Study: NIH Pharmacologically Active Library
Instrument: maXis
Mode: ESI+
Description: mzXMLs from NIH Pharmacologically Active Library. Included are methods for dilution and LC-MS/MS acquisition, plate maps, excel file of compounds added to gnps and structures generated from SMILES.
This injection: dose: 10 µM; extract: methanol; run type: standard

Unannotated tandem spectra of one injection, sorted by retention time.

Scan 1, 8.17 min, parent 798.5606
strong (>30%): 136.112 137.107
medium (5-30%): 107.074 120.018 120.079 122.095 132.153 133.088 134.099 138.103 138.118 175.144 439.187 439.209 495.262 496.269 517.324 535.305 551.327 552.330 607.375 663.188 663.459 755.348 760.201 765.456 777.753 796.544

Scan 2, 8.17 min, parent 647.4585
strong (>30%): 133.976 147.119 148.119 161.115 235.070 263.124 291.115 319.191 442.308 603.396 635.060
medium (5-30%): 133.097 145.097 159.022 215.085 264.128 347.180 386.224 389.254 411.955 424.926 426.487 491.951 515.695 537.688 591.465 626.836 645.394

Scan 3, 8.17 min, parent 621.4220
strong (>30%): 619.397 619.437 621.415
medium (5-30%): 169.964 189.158 234.142 240.961 333.203 380.227 409.156 409.257 447.295 481.754 506.283 517.577 538.386 553.387 553.430 579.315 581.823 600.483 614.740 617.101 617.913 618.421 619.489 619.735 619.886

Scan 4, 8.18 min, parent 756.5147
strong (>30%): 711.379 712.383 713.380
medium (5-30%): 94.064 331.143 656.330 685.435 686.434 687.439 695.365 696.349 697.355 714.386
weak (<5%): 335.058 336.062 352.045 387.211 418.004 449.164 489.180 631.425 655.309 678.472 691.908 702.488 704.334 710.365 753.285

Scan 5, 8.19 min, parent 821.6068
strong (>30%): 158.095 161.107 162.127 685.434 686.437 821.596
medium (5-30%): 118.939 143.070 160.849 162.093 163.122 165.144 185.887 216.919 265.955 333.951 351.982 408.761 495.316 496.327 512.743 609.756 618.734 643.776 687.446 786.519 795.111 817.602

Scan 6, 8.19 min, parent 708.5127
strong (>30%): 439.197 495.265 496.273 551.321 552.328 607.384 663.445 687.475 706.475
medium (5-30%): 185.884 277.056 335.411 383.139 384.159 441.295 455.932 497.262 552.212 599.995 608.386 609.388 648.270 662.456 664.470 669.456 672.853 706.426 706.810

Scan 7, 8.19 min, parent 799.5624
strong (>30%): 136.112 137.108
medium (5-30%): 45.935 107.073 110.064 121.093 131.164 134.092 135.098 136.021 136.148 138.095 140.068 140.108 201.174 229.092 439.189 448.263 495.253 496.266 518.859 552.306 577.887 590.695 607.385 664.452 686.436 688.442

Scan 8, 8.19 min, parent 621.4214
strong (>30%): 619.397 621.417
medium (5-30%): 101.062 120.962 143.107 259.035 262.867 284.295 284.812 295.108 298.833 322.077 337.957 338.674 340.364 386.185 416.301 427.260 444.483 551.324 563.353 565.590 581.453 595.386 618.342 619.404 619.734 619.902

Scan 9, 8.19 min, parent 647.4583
strong (>30%): 146.026 147.115 173.061 235.047 291.117 318.157 347.172 441.290 442.276 647.450
medium (5-30%): 111.081 189.167 197.071 201.109 247.180 252.174 266.296 273.106 290.287 370.195 423.192 441.203 479.319 535.309 561.391 599.561 642.156 645.495

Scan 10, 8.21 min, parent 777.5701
strong (>30%): 383.142 607.386 777.564
medium (5-30%): 87.118 110.078 114.090 118.087 157.107 289.152 325.311 341.754 439.206 440.200 487.243 495.264 496.266 497.275 552.339 565.239 608.404 619.397 642.428 647.377 663.460 693.432 703.733 707.471 749.727

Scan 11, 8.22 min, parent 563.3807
strong (>30%): 561.372 563.374
medium (5-30%): 105.068 150.066 161.137 163.068 177.114 178.097 227.102 230.105 240.956 241.963 242.939 262.219 274.953 276.970 277.978 280.115 289.980 290.015 305.001 306.002 311.345 386.266 396.266 526.366 533.339 560.361

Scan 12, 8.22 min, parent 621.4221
strong (>30%): 619.438 621.420
medium (5-30%): 117.088 129.055 129.911 222.990 242.964 297.266 299.071 340.352 352.800 357.199 413.139 442.224 445.184 445.276 447.257 537.397 546.348 568.295 574.352 576.878 577.432 579.294 602.615 603.935 618.461 619.398

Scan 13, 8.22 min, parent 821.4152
strong (>30%): 158.093 161.105 162.127 685.434 686.437
medium (5-30%): 99.880 129.068 156.146 159.090 160.107 162.154 163.124 244.157 460.264 488.836 495.254 555.350 638.323 658.479 683.312 685.501 687.446 699.947 749.503 817.554 817.889 818.162 818.566

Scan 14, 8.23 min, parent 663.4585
strong (>30%): 327.077 383.139 439.202 495.264 496.267 551.326
medium (5-30%): 251.045 307.108 328.079 384.143 440.202 497.272 552.327 607.389
weak (<5%): 147.115 363.170 441.206 553.332 608.396

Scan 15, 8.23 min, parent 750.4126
strong (>30%): 709.378 710.382 711.378
medium (5-30%): 387.204 685.431 693.345 694.350 695.350 712.378
weak (<5%): 631.422 653.317 696.347 713.379

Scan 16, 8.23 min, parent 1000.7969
strong (>30%): 495.263 551.326 607.389 663.450
medium (5-30%): 383.138 439.199 440.199 496.265 497.261 552.329 553.328 608.390 609.393 664.452 665.460
weak (<5%): 307.106 339.247 384.145 441.207

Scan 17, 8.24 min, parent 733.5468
strong (>30%): 733.543
medium (5-30%): 179.111 422.099 439.212 495.257 551.360 554.194 570.299 607.355 633.273 645.392 647.420 648.300 648.423 649.427 650.294 663.392 681.439 689.435 691.414 691.905 692.405 692.900 720.375 721.372 722.389 724.366 730.520

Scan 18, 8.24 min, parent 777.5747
strong (>30%): 94.069 111.087 113.076 114.093 116.104 158.964 212.152 229.143 255.224 328.196 383.131 384.133 439.207 495.261 496.263 518.237 524.349 551.319 552.333 607.382 609.410 677.418 775.465
medium (5-30%): 118.086 172.002 268.988 369.203 577.336

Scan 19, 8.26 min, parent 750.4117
strong (>30%): 709.377 710.380 711.378
medium (5-30%): 653.313 685.431 693.348 694.350 695.348 696.348 712.379
weak (<5%): 387.207 686.431

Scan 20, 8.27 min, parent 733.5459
strong (>30%): 647.409 648.424 691.410 720.373 733.537
medium (5-30%): 260.128 310.109 464.102 479.231 490.803 495.261 496.272 536.317 598.210 607.396 608.398 646.596 687.446 688.428 689.446 692.436 705.356 719.367 721.360 722.354 724.359 730.476 731.111

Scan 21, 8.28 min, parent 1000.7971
strong (>30%): 495.265 551.326 607.389 663.452
medium (5-30%): 439.202 440.209 496.268 497.273 552.329 608.392 609.399 664.457 665.457
weak (<5%): 383.135 553.332

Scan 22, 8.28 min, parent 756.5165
strong (>30%): 94.064 685.428 712.380
medium (5-30%): 227.799 265.183 388.213 404.182 426.215 439.204 487.199 495.272 509.831 580.407 647.420 655.304 656.290 656.331 657.321 662.475 686.432 695.347 696.344 697.353 699.379 711.377 713.391 714.391 756.520

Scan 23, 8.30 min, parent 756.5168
strong (>30%): 686.438 711.376 712.381 713.382
medium (5-30%): 94.065 95.069 302.032 479.224 495.267 656.329 685.431 687.446 695.351 696.352 697.360 714.386
weak (<5%): 186.126 203.065 265.193 323.236 544.328 600.244 685.120 693.904 694.341 704.400 715.196 756.517

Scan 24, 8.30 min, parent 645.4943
strong (>30%): 147.116 165.162 172.013 227.049 277.216 292.101 309.207 311.883 345.152 347.180 348.180 425.156 442.313 468.656 479.280 559.440 567.543 579.344 590.391 599.498 603.423 610.396 637.586 642.400 642.455 643.000 643.777 643.878

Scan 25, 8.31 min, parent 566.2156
strong (>30%): 163.075 164.079 178.098 226.129 246.961 262.213 276.971 289.978 305.005 307.006 563.375 564.372 564.415
medium (5-30%): 120.055 135.077 149.051 163.102 176.108 176.910 179.108 193.046 205.149 231.121 237.814 301.876 337.837 527.409 563.452

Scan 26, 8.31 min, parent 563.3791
strong (>30%): 289.980 305.003 561.398 563.375
medium (5-30%): 94.000 105.034 163.074 178.098 190.118 198.244 212.773 246.975 248.974 262.215 264.727 269.875 276.973 282.276 306.002 333.159 358.898 363.665 399.324 481.108 521.425 559.416 560.379 561.343

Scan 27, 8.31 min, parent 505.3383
strong (>30%): 505.337
medium (5-30%): 121.096 131.130 132.087 133.090 139.027 162.820 167.089 167.993 234.182 236.135 308.116 388.261 389.262 421.205 429.765 437.312 447.266 457.281 459.309 499.592 502.337 503.326 503.430 503.796
weak (<5%): 389.136

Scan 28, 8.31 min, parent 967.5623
strong (>30%): 153.104 169.079 304.297 305.108 309.129
medium (5-30%): 98.970 141.123 170.084 171.080 188.037 201.050 202.051 301.153 302.157 303.140 304.142 304.208 305.168 305.205 305.300 306.112 306.188 309.193 310.132 495.262 540.337 585.396 685.435

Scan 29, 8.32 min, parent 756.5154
strong (>30%): 94.065 685.435 686.437 711.381 712.383 713.381
medium (5-30%): 93.059 95.067 147.125 331.144 356.192 387.203 388.214 422.755 439.195 488.193 489.185 491.187 495.261 523.221 656.334 657.331 687.438 695.345 696.351 697.355 714.036 714.375

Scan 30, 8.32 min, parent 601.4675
strong (>30%): 601.466
medium (5-30%): 133.107 179.189 197.986 237.158 276.156 319.273 322.161 365.105 430.942 473.225 491.806 505.321 517.374 531.921 554.995 558.385 566.358 583.721 586.123 597.882 599.335 599.450 599.859
weak (<5%): 240.304 563.377 564.413 598.597

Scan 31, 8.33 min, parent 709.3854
strong (>30%): 439.200 495.265 496.268 497.274 552.325 607.391 608.398 663.447
medium (5-30%): 161.135 199.091 241.181 359.057 377.729 383.135 385.144 440.197 495.007 551.326 554.221 569.355 606.414 647.394 648.427 672.446 688.481 705.351 706.462 707.785

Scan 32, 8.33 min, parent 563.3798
strong (>30%): 563.379
medium (5-30%): 97.135 129.075 136.074 137.016 159.123 162.878 178.099 193.143 225.130 262.215 263.207 274.953 276.973 289.980 298.167 304.999 309.137 393.214 447.485 486.128 515.352 523.850 539.393 549.354 560.443 561.188 561.389

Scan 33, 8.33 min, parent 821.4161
strong (>30%): 158.095 161.105 685.435 686.440
medium (5-30%): 79.044 86.083 158.022 160.096 161.148 162.124 163.083 164.077 164.143 257.986 287.014 369.197 393.258 467.295 476.339 488.110 491.700 546.549 568.306 590.739 765.374 804.558 816.025 816.582

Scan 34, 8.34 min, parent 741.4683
strong (>30%): 383.139 439.195 495.260 496.264 551.336 552.324 607.394 685.435
medium (5-30%): 186.126 224.158 226.965 327.079 412.226 441.229 459.322 495.991 497.388 503.349 551.428 554.343 608.388 646.421 664.454 671.342 685.529 687.399 737.512 738.492

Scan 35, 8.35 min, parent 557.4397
strong (>30%): 557.433
medium (5-30%): 168.023 215.102 221.907 327.901 342.292 494.422 526.106 554.314 554.350 554.886
weak (<5%): 160.953 174.099 175.149 182.088 196.016 244.832 246.023 291.244 308.202 320.169 373.219 400.183 401.885 435.889 459.236 549.381 555.420

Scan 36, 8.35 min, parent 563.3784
strong (>30%): 304.221 523.831 560.392 561.355 561.397 561.853 563.374
medium (5-30%): 97.082 120.979 178.103 218.140 262.222 271.128 276.966 277.991 304.991 310.310 317.943 358.732 372.243 499.315 521.351 525.298 529.316 545.771 547.358 550.058 559.372

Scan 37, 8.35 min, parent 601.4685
strong (>30%): 601.464
medium (5-30%): 213.104 219.167 237.013 276.152 276.195 322.174 327.162 352.206 371.257 377.186 395.451 402.284 431.222 476.421 478.373 493.267 504.313 517.373 540.243 578.974 589.075 598.892 599.400 599.447 599.522 599.872
weak (<5%): 434.290

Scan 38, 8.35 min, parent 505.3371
strong (>30%): 437.245 505.333
medium (5-30%): 182.890 197.076 226.934 236.119 252.873 255.163 313.861 333.173 371.249 381.182 424.831 471.122 502.344 502.380 503.299 503.331

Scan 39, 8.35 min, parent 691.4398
strong (>30%): 688.445
medium (5-30%): 161.099 207.109 219.137 223.096 233.081 251.092 269.102 270.103 273.177 320.864 325.166 407.185 439.198 459.248 459.283 495.257 551.333 611.994 631.430 666.296 686.422 687.439 687.937 688.650 689.448 689.508 691.450

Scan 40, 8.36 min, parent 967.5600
strong (>30%): 169.078 305.106 309.129
medium (5-30%): 65.088 153.099 154.064 154.113 177.109 182.142 231.033 236.067 270.132 301.160 302.172 303.204 304.225 304.299 305.170 305.182 305.224 305.299 306.108 307.096 310.247 548.849 664.484 685.418 686.420

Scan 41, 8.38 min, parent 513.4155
strong (>30%): 513.413
medium (5-30%): 70.038 94.070 106.890 147.118 156.941 165.154 166.081 185.123 240.276 241.187 283.819 312.104 327.080 331.015 331.233 354.833 361.058 383.253 388.280 389.309 413.131 418.257 464.240 467.566 469.759 511.347 511.400

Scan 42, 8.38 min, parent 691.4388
strong (>30%): 687.436 688.445 689.462 691.441
medium (5-30%): 134.107 159.077 161.100 162.091 177.094 180.077 187.077 189.090 205.084 207.098 216.140 223.099 233.079 233.199 251.083 269.100 269.133 307.156 325.178 439.210 495.266 631.413 632.435 689.493

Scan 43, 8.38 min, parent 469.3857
strong (>30%): 469.384
medium (5-30%): 109.103 129.984 171.108 185.112 246.814 252.266 258.206 259.936 266.007 272.799 281.163 311.071 319.792 326.130 406.246 409.269 410.300 411.321 432.853 435.104 455.316 467.269 467.811
weak (<5%): 105.087 266.069 385.227

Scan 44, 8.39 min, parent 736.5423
strong (>30%): 158.967 205.192 227.195 278.081 321.981 379.238 383.137 385.235 409.269 439.229 495.278 497.290 533.193 554.849 574.725 607.378 647.405 649.461 662.158 676.493 685.463 686.438 693.423 707.350 721.381 722.410 733.553 734.551

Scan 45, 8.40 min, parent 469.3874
strong (>30%): 469.384
medium (5-30%): 52.066 121.085 196.962 213.140 214.126 214.248 236.873 259.135 260.235 265.168 284.195 299.165 303.147 355.145 361.172 365.098 391.256 401.248 410.293 418.758 424.205 436.252 453.327 454.387 466.414 467.364 467.801

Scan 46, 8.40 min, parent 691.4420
strong (>30%): 251.090 269.099 631.413 687.445 688.445 689.452 691.436
medium (5-30%): 63.960 147.938 187.076 205.087 206.086 215.062 223.100 233.080 234.085 252.096 279.153 281.140 307.145 309.162 383.144 396.169 551.339 632.438 689.112 689.487 689.509

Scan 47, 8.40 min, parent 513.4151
strong (>30%): 123.111 513.411
medium (5-30%): 102.051 113.062 153.053 214.219 224.074 226.018 226.261 240.869 242.010 251.108 255.145 273.810 290.800 302.797 305.258 330.209 347.189 369.389 377.292 408.802 421.050 482.406 508.287 510.830 511.339 511.391

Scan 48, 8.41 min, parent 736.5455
strong (>30%): 139.078 141.083 158.967 177.128 347.034 404.184 417.789 439.201 465.795 476.453 495.264 541.022 543.372 612.281 626.378 629.740 634.133 663.450 686.424 691.921 692.419 693.419 699.954 706.325 707.801 722.386 733.541 734.519

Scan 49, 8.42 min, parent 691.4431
strong (>30%): 187.075 251.084 269.102 631.416 687.444 688.446 689.469 689.513
medium (5-30%): 112.145 117.878 153.055 158.921 159.081 161.090 205.080 211.078 223.096 233.076 244.135 252.093 439.196 551.319 571.394 603.661 607.400 628.455 632.411 689.505

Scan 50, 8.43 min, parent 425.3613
strong (>30%): 425.361
medium (5-30%): 131.070 132.084 148.109 152.150 172.091 207.786 211.990 232.178 235.120 270.149 271.108 279.087 280.079 289.883 296.152 325.174 326.159 340.255 342.141 349.246 404.098 404.206 409.264 419.221 422.390 423.216 423.335

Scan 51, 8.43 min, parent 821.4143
strong (>30%): 158.094 161.105 685.440
medium (5-30%): 117.088 143.073 156.074 157.087 158.967 159.087 162.125 163.135 164.107 279.081 307.096 330.899 353.862 413.272 488.324 518.328 590.041 625.380 686.439 722.479 732.944 817.064 817.529 818.886 819.758
